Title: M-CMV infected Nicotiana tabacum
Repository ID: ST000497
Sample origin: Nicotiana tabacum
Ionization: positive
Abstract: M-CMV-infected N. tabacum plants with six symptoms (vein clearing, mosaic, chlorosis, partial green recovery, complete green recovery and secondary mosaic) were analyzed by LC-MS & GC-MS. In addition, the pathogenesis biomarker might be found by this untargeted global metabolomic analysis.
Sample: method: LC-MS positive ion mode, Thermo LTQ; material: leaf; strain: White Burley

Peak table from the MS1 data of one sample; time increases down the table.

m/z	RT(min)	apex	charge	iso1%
155.1	2.14	3.0e4	-	-
387.4	2.14	2.7e4	1	32
342.1	2.14	1.8e4	-	-
352.3	2.14	1.8e4	-	-
252.1	2.15	4.7e4	-	-
212.1	2.15	4.3e4	-	-
364.3	2.15	3.8e4	-	-
213.1	2.15	1.9e4	-	-
230.1	2.15	1.3e4	-	-
497.5	2.15	1.2e4	1	42
444.4	2.15	1.1e4	-	-
229.2	2.16	2.9e4	-	-
253.1	2.16	1.7e4	-	-
286.3	2.16	1.1e4	-	-
370.2	2.16	1.0e4	-	-
516.4	2.16	1.6e4	1	33
301.2	2.17	3.4e4	-	-
148.1	2.17	1.9e4	-	-
264.0	2.17	1.6e4	-	-
351.6	2.17	1.5e4	-	-
208.1	2.18	2.3e4	-	-
134.1	2.18	1.2e4	-	-
173.1	2.19	2.4e4	-	-
130.1	2.19	3.8e4	-	-
361.4	2.19	1.6e4	-	-
423.5	2.19	1.5e4	-	-
92.1	2.19	1.0e4	-	-
158.2	2.20	2.0e4	-	-
486.5	2.20	1.0e4	-	-
245.0	2.21	2.9e4	-	-
483.3	2.21	1.9e4	1	42
322.3	2.21	1.7e4	-	-
439.1	2.21	5.3e4	1	29
438.3	2.21	3.6e4	-	-
321.1	2.21	3.2e4	-	-
144.1	2.21	2.2e4	-	-
244.0	2.21	1.7e4	-	-
246.1	2.21	1.6e4	-	-
292.2	2.21	1.2e4	-	-
146.1	2.22	4.8e4	-	-
223.1	2.22	1.7e4	-	-
435.3	2.22	1.0e4	-	-
298.2	2.23	4.0e4	-	-
303.4	2.23	2.2e4	-	-
335.2	2.23	1.5e4	-	-
330.1	2.23	1.3e4	-	-
490.1	2.23	3.5e4	1	32
307.3	2.23	3.2e4	1	30
340.9	2.23	2.0e4	-	-
370.1	2.23	1.6e4	-	-
600.4	2.23	1.2e4	-	-
309.2	2.23	1.1e4	-	-
485.5	2.23	1.0e4	-	-
441.1	2.24	4.1e4	-	-
489.1	2.24	3.7e4	-	-
82.8	2.24	3.2e4	-	-
681.3	2.24	2.8e4	-	-
518.2	2.24	2.4e4	1	46
192.2	2.24	2.2e4	-	-
682.3	2.24	2.0e4	-	-
487.3	2.24	2.0e4	-	-
231.4	2.24	1.7e4	-	-
683.3	2.24	1.7e4	-	-
545.5	2.24	1.6e4	-	-
684.4	2.24	1.4e4	1	59
331.3	2.24	1.3e4	-	-
328.3	2.25	1.8e4	-	-
554.3	2.25	1.3e4	-	-
502.6	2.25	1.3e4	-	-
647.1	2.25	1.1e4	-	-
396.3	2.25	1.0e4	-	-
504.4	2.25	1.0e4	-	-
306.2	2.25	4.6e4	-	-
178.1	2.25	4.2e4	-	-
367.4	2.25	3.6e4	-	-
514.3	2.25	1.5e4	-	-
512.8	2.25	1.3e4	-	-
440.5	2.25	1.2e4	-	-
351.4	2.25	1.2e4	-	-
676.3	2.25	1.1e4	1	58
526.8	2.25	1.0e4	-	-
510.1	2.26	3.3e4	1	43
381.8	2.26	1.2e4	-	-
482.3	2.26	1.0e4	-	-
482.9	2.27	4.6e4	1	21
430.9	2.27	4.0e4	1	27
188.1	2.27	2.5e4	-	-
666.3	2.27	2.3e4	-	-
508.0	2.27	2.1e4	1	22
667.3	2.27	1.9e4	-	-
249.2	2.27	1.3e4	-	-
336.0	2.27	1.1e4	-	-
366.4	2.27	1.1e4	-	-
385.4	2.27	4.0e4	1	18
335.1	2.27	1.9e4	-	-
567.5	2.27	1.3e4	-	-
289.2	2.27	1.2e4	-	-
264.0	2.27	1.2e4	-	-
697.4	2.27	1.1e4	-	-
726.6	2.27	1.0e4	-	-
